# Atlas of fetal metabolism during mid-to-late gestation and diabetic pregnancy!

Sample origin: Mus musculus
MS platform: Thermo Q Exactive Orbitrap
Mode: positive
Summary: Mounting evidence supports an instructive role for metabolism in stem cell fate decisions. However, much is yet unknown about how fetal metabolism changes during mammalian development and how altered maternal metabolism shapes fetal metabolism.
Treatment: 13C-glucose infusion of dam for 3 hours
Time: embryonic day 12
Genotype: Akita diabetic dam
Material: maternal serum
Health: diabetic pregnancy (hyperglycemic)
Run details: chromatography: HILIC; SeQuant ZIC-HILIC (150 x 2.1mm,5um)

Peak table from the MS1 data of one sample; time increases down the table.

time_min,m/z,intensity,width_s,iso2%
11.38,160.021,9.1e3,32,-
11.38,356.955,7.0e3,32,-
11.38,448.084,5.6e3,32,-
11.44,250.037,2.1e4,28,-
11.44,334.964,9.4e3,38,-
11.44,193.988,9.3e3,38,-
11.44,410.029,9.2e3,38,-
11.44,186.106,7.9e3,45,-
11.44,262.906,7.8e3,21,-
11.44,240.007,4.9e3,28,-
11.44,276.920,4.5e3,21,-
11.50,258.979,1.6e4,38,-
11.50,178.099,9.9e3,45,-
11.50,240.924,8.2e3,32,-
11.50,160.129,8.1e3,38,-
11.50,160.082,7.3e3,28,-
11.50,300.890,5.5e3,25,-
11.50,330.072,5.1e3,28,-
11.56,142.948,1.0e5,38,-
11.56,220.924,2.5e4,35,-
11.56,164.920,2.3e4,25,-
11.56,198.943,2.1e4,35,-
11.56,261.120,1.6e4,42,-
11.56,177.164,1.1e4,42,-
11.56,231.992,9.0e3,35,-
11.56,183.965,8.6e3,25,-
11.56,375.937,7.5e3,25,-
11.56,262.896,6.9e3,18,-
11.56,354.025,6.3e3,14,-
11.56,177.094,6.2e3,32,-
11.56,295.972,5.5e3,25,-
11.56,173.080,5.5e3,32,-
11.56,186.911,4.4e3,14,-
11.62,142.938,5.5e4,28,-
11.62,128.953,4.5e4,35,-
11.62,164.930,3.3e4,35,-
11.62,144.927,2.1e4,38,-
11.62,212.086,2.0e4,45,-
11.62,256.058,1.6e4,35,-
11.62,168.945,1.4e4,28,-
11.62,158.922,1.3e4,35,-
11.62,313.982,1.2e4,32,-
11.62,322.909,1.0e4,28,-
11.62,400.886,1.0e4,25,-
11.62,380.893,9.6e3,21,-
11.62,158.912,9.4e3,35,-
11.62,297.960,9.2e3,32,-
11.62,318.937,8.7e3,25,-
11.62,180.903,8.4e3,35,-
11.62,302.916,7.1e3,21,-
11.62,242.906,6.6e3,21,-
11.62,324.898,5.6e3,14,-
11.62,198.000,5.4e3,21,-
11.62,201.112,4.9e3,25,-
11.62,180.894,4.6e3,14,-
11.68,391.959,1.3e4,32,-
11.68,325.159,1.2e4,18,-
11.68,396.914,1.1e4,32,-
11.68,307.076,1.1e4,25,-
11.68,413.117,1.0e4,14,-
11.68,280.934,5.8e3,25,-
11.74,160.096,2.0e4,346,-
11.74,197.016,1.0e4,35,-
11.74,81.017,6.9e3,42,-
11.79,84.081,7.0e4,14,-
11.79,267.061,4.4e4,17,-
11.79,388.188,4.1e4,34,-
11.79,160.107,1.0e4,28,-
11.86,147.128,1.3e5,20,-
11.86,361.120,1.1e5,24,11
11.91,147.106,3.3e5,17,-
11.91,147.088,2.1e5,20,-
11.91,147.136,1.6e5,24,-
11.91,147.104,1.1e5,17,-
11.91,246.180,9.0e4,20,-
11.91,147.124,8.5e4,24,-
11.91,267.070,6.9e4,38,-
11.91,391.184,6.6e4,20,-
11.91,413.163,4.5e4,27,-
11.91,279.201,4.2e4,31,-
11.91,130.102,3.8e4,24,-
11.91,130.046,3.7e4,24,-
11.91,383.102,3.4e4,24,-
11.91,439.201,2.9e4,27,-
11.91,204.134,2.6e4,20,-
11.91,169.036,2.5e4,34,-
11.91,483.286,2.4e4,13,-
11.91,345.047,2.2e4,44,-
11.91,225.089,2.1e4,31,-
11.91,74.024,1.9e4,61,-
11.91,529.207,1.7e4,17,-
11.91,293.083,1.5e4,13,-
11.91,212.053,1.3e4,41,-
11.91,331.172,1.2e4,27,-
11.91,142.122,8.4e3,48,-
11.97,191.102,2.9e5,27,-
11.97,337.181,2.2e5,27,-
11.97,84.081,1.9e5,24,-
11.97,185.068,1.8e5,31,7
11.97,129.102,1.5e5,27,-
11.97,359.162,9.5e4,34,-
11.97,207.050,5.2e4,44,-
11.97,475.167,4.8e4,31,-
11.97,212.060,4.5e4,34,-
11.97,435.158,4.1e4,27,-
11.97,192.079,3.0e4,44,-
11.97,413.176,2.6e4,27,-
11.97,347.073,2.3e4,48,-
11.97,527.249,2.1e4,27,-
11.97,515.159,2.0e4,20,-
11.97,380.180,1.9e4,31,-
11.97,375.136,1.9e4,31,-
11.97,397.190,1.4e4,24,-
11.97,493.178,1.3e4,20,-
11.97,431.010,1.2e4,34,-
11.97,595.125,1.1e4,24,-
11.97,153.127,1.0e4,66,-
11.97,449.020,1.0e4,31,-
12.02,147.107,2.8e5,31,-
12.02,147.161,2.0e5,27,-
12.02,174.123,6.8e4,24,-
12.02,173.109,3.9e4,51,-
12.02,340.188,3.4e4,27,-
12.02,148.134,3.1e4,31,-
12.02,317.217,3.0e4,31,-
12.02,112.076,2.5e4,31,-
12.02,273.067,1.9e4,37,-
12.02,505.267,1.9e4,24,-
12.02,555.133,1.6e4,27,-
12.02,169.102,1.4e4,24,-
12.02,501.164,1.2e4,20,-
12.02,170.091,1.2e4,17,-
12.02,131.083,1.2e4,17,-
12.02,204.122,1.0e4,69,-
12.08,207.091,2.1e4,44,-
12.08,457.139,1.7e4,31,-
12.08,212.080,1.2e4,75,-
12.08,139.111,9.4e3,69,-
12.13,147.138,7.0e4,27,-
12.13,289.052,4.9e4,48,-
12.13,447.031,3.1e4,44,-
12.13,615.118,1.4e4,24,-
12.13,285.068,1.3e4,112,-
12.13,236.072,1.3e4,73,-
12.13,525.008,1.1e4,27,-
12.19,369.055,4.0e4,44,-
12.19,469.013,2.3e4,51,-
12.19,261.120,1.2e4,21,-
12.19,416.026,1.1e4,61,-
12.19,114.055,8.0e3,14,-
12.25,231.068,3.8e4,105,-
12.25,363.045,2.1e4,130,-
12.25,402.163,1.9e4,58,-
12.25,195.091,1.5e4,34,-
12.25,351.044,1.3e4,41,-
12.31,311.034,1.3e4,91,-
12.36,175.149,5.5e4,44,-
12.36,257.152,2.1e4,58,-
12.36,186.106,9.9e3,14,-
12.42,175.089,1.7e5,338,-
12.42,175.108,8.8e4,37,-
12.42,343.205,7.0e4,20,-
12.42,176.059,3.0e4,40,-
12.42,180.159,2.1e4,269,-
12.42,146.081,1.8e4,324,-
12.42,171.137,1.5e4,214,-
12.48,386.205,2.9e5,27,-
12.48,349.229,2.1e5,17,-
12.48,158.092,1.6e5,27,-
12.48,371.211,1.3e5,17,-
12.48,219.108,8.9e4,27,-
12.48,178.128,7.9e4,30,-
12.48,70.065,6.2e4,27,-
12.48,213.074,6.2e4,23,-
12.48,365.187,5.9e4,23,-
12.48,295.076,4.9e4,27,-
12.48,130.097,3.8e4,30,-
12.48,212.105,2.9e4,116,-
12.48,317.058,2.2e4,23,-
12.48,201.115,2.1e4,27,-
12.48,212.103,2.1e4,54,-
12.48,176.091,1.8e4,187,-
12.48,368.194,1.5e4,13,-
12.48,73.063,1.1e4,40,-
12.48,166.086,1.1e4,218,-
12.48,447.345,1.0e4,183,-
12.48,462.144,9.7e3,34,-
12.48,101.071,8.3e3,239,-
12.53,175.181,3.2e5,30,-
12.53,175.110,2.5e5,37,-
12.53,219.082,1.4e5,27,-
12.53,175.152,4.6e4,13,-
12.53,179.090,2.4e4,23,-
12.53,393.193,2.2e4,17,-
12.53,408.187,1.9e4,20,-
12.53,475.037,1.7e4,23,-
12.53,157.108,1.6e4,23,-
12.53,87.079,1.2e4,27,-
12.53,432.236,1.2e4,225,-
12.53,282.220,1.1e4,246,-
12.53,259.074,1.1e4,20,-
12.58,175.112,2.6e5,33,-
12.58,175.135,8.9e4,30,-
12.58,175.100,6.7e4,30,-
12.58,235.056,2.6e4,23,-
12.58,141.113,1.5e4,301,-
12.58,177.111,1.2e4,277,-
12.58,279.100,1.2e4,242,-
12.64,175.104,6.7e4,40,-
12.64,175.137,4.4e4,23,-
12.64,212.015,2.7e4,26,-
12.64,176.149,1.9e4,23,-
12.64,253.095,1.8e4,47,-
12.64,223.096,1.4e4,246,-
12.64,160.133,1.1e4,225,-
12.64,196.080,9.3e3,229,-
12.70,175.058,2.9e5,30,-
12.70,175.087,6.9e4,17,-
12.70,212.053,1.1e4,13,-
12.70,128.107,8.7e3,209,-
12.75,897.830,9.7e4,24,-
12.75,889.318,3.6e4,17,-
12.75,168.122,1.3e4,252,-
12.81,175.056,1.5e5,27,-
12.81,212.062,3.8e4,81,-
12.81,900.304,2.1e4,20,-
12.81,189.123,2.1e4,24,-
12.81,156.101,1.2e4,320,-
12.81,421.320,7.8e3,212,-
12.87,175.141,1.3e5,37,-
12.87,400.221,2.4e4,24,-
12.87,189.147,1.3e4,40,-
12.87,212.075,1.2e4,44,-
12.87,184.133,1.2e4,232,-
12.87,201.159,1.1e4,232,-
12.87,162.131,8.7e3,27,-
12.87,180.101,6.9e3,41,-
12.92,211.116,6.1e4,24,-
12.92,190.131,5.5e4,27,-
12.92,144.113,2.4e4,30,-
12.92,174.127,9.7e3,222,-
12.98,189.163,4.1e4,31,-
12.98,175.096,3.5e4,30,-
12.98,189.141,1.9e4,24,-
12.98,136.061,8.4e3,192,-
13.03,189.064,2.6e4,27,-
13.03,143.081,1.4e4,339,-
13.03,744.724,1.2e4,27,-
13.09,302.916,8.9e3,104,-
13.15,175.142,7.7e4,17,-
13.15,175.181,7.6e4,17,-
13.15,212.177,3.5e4,64,-
13.15,147.160,2.7e4,45,-
13.15,416.026,8.9e3,108,-
13.15,183.101,7.4e3,175,-
13.20,170.117,1.2e4,229,-
13.20,402.874,9.3e3,132,-
13.20,401.246,7.1e3,195,-
13.26,167.106,6.9e3,185,-
13.26,142.122,6.6e3,182,-
13.26,244.117,6.5e3,168,-
13.32,212.011,3.6e4,38,-
13.32,354.034,9.7e3,175,-
13.32,380.893,8.5e3,108,-
13.32,134.044,8.4e3,199,-
13.32,145.097,7.2e3,189,-
13.37,212.059,3.7e4,24,-
13.37,256.174,8.7e3,195,-
13.37,300.927,8.0e3,45,-
13.43,322.909,2.4e4,184,-
13.43,171.089,6.7e3,38,-
13.49,212.063,4.0e4,45,-
13.49,147.094,2.9e4,38,-
13.49,147.107,1.7e4,28,-
13.49,244.932,1.6e4,198,-
13.49,324.898,8.8e3,125,-
13.49,385.027,6.9e3,21,-
13.49,118.073,6.8e3,24,-
13.55,147.101,5.4e3,25,-
13.61,147.066,2.2e4,17,-
13.61,278.210,5.6e3,73,-
13.66,257.932,2.0e5,35,-
13.66,274.958,6.6e4,35,-
13.66,279.914,3.7e4,35,-
13.66,284.869,3.3e4,42,-
13.66,417.864,1.7e4,28,-
13.66,408.992,1.5e4,17,-
13.66,387.010,1.4e4,17,-
13.66,306.851,7.7e3,49,-
13.66,238.179,7.1e3,202,-
13.66,300.843,6.8e3,17,-
13.66,184.966,5.2e3,42,-
13.72,262.887,6.6e4,35,-
13.72,434.890,3.7e4,28,-
13.72,439.846,1.2e4,28,-
13.72,325.895,8.3e3,28,-
13.72,278.861,6.7e3,14,-
13.72,189.113,5.9e3,17,-
13.78,117.139,6.2e3,172,-
13.84,146.980,1.4e4,287,-
13.84,466.976,9.1e3,14,-
13.90,386.817,1.1e4,31,-
13.90,212.111,7.8e3,144,-
13.90,262.143,7.6e3,158,-
13.96,315.078,2.5e5,56,-
13.96,337.898,1.7e5,24,-
13.96,354.924,1.3e5,24,-
13.96,76.040,6.6e4,163,-
13.96,122.081,5.8e4,209,-
13.96,342.853,5.8e4,24,-
13.96,359.880,5.6e4,28,-
13.96,212.128,5.5e4,76,-
13.96,364.835,3.9e4,28,-
13.96,212.084,3.8e4,284,-
13.96,144.982,3.8e4,303,-
13.96,212.105,3.5e4,192,-
13.96,315.157,3.4e4,160,-
13.96,220.924,3.2e4,175,-
13.96,391.959,3.1e4,141,-
13.96,396.914,3.1e4,167,-
13.96,313.982,2.8e4,166,-
13.96,400.886,2.8e4,177,-
13.96,318.937,2.7e4,153,-
13.96,162.076,2.6e4,349,-
13.96,86.060,2.2e4,294,-
13.96,199.169,2.0e4,246,-
13.96,125.071,1.9e4,330,-
13.96,257.148,1.8e4,249,-
13.96,166.107,1.8e4,249,-
13.96,212.073,1.8e4,49,-
13.96,143.106,1.8e4,252,-
13.96,169.122,1.8e4,256,-
13.96,212.081,1.7e4,199,-
13.96,195.087,1.7e4,273,-
13.96,216.019,1.6e4,156,-
13.96,212.115,1.6e4,66,-
13.96,252.143,1.6e4,343,-
13.96,130.050,1.5e4,263,-
13.96,190.049,1.5e4,242,-
13.96,212.136,1.5e4,31,-
13.96,136.042,1.4e4,183,-
13.96,106.086,1.4e4,298,-
13.96,159.076,1.3e4,219,-
13.96,111.055,1.3e4,205,-
13.96,212.052,1.3e4,21,-
13.96,204.122,1.2e4,209,-
13.96,139.050,1.1e4,209,-
13.96,191.110,1.1e4,174,-
13.96,244.190,1.1e4,195,-
13.96,332.053,1.1e4,150,-
13.96,193.133,1.0e4,202,-
13.96,148.060,1.0e4,195,-
13.96,257.168,1.0e4,195,-
13.96,218.138,1.0e4,150,-
13.96,200.200,1.0e4,202,-
13.96,399.889,9.9e3,108,-
13.96,230.990,9.5e3,91,-
13.96,158.096,9.4e3,209,-
13.96,215.163,9.3e3,199,-
13.96,212.164,9.2e3,108,-
13.96,365.205,9.2e3,165,-
13.96,117.066,9.1e3,199,-
13.96,104.042,9.0e3,129,-
13.96,173.128,8.9e3,182,-
13.96,202.143,8.7e3,158,-
13.96,212.078,8.6e3,168,-
13.96,342.201,8.5e3,94,-
13.96,321.912,8.2e3,105,-
13.96,262.942,7.9e3,118,-
13.96,89.071,7.9e3,178,-
13.96,104.082,7.9e3,112,-
13.96,312.985,7.8e3,63,-
13.96,332.184,7.7e3,181,-
13.96,150.076,7.7e3,137,-
13.96,166.097,7.6e3,105,-
13.96,117.102,7.6e3,165,-
13.96,198.112,7.6e3,157,-
13.96,427.930,7.3e3,88,-
13.96,207.124,7.3e3,84,-
13.96,172.169,7.1e3,52,-
13.96,294.100,7.1e3,14,-
13.96,300.927,7.1e3,17,-
13.96,249.195,6.9e3,28,-
13.96,129.066,6.8e3,151,-
13.96,186.123,6.7e3,102,-
13.96,204.117,6.6e3,24,-
14.01,212.012,5.1e4,46,-
14.01,175.057,4.4e4,45,-
14.01,212.179,1.9e4,35,-
14.01,175.182,1.7e4,31,-
14.01,217.022,9.4e3,126,-
14.01,194.138,7.7e3,178,-
14.01,226.097,5.5e3,21,-
14.07,390.963,5.2e3,24,-
14.13,187.096,5.1e3,105,-
14.13,185.153,4.8e3,116,-
14.19,235.117,7.0e3,161,-
14.19,190.143,6.8e3,133,-
14.19,215.102,5.0e3,21,-
14.25,175.112,2.3e4,25,-
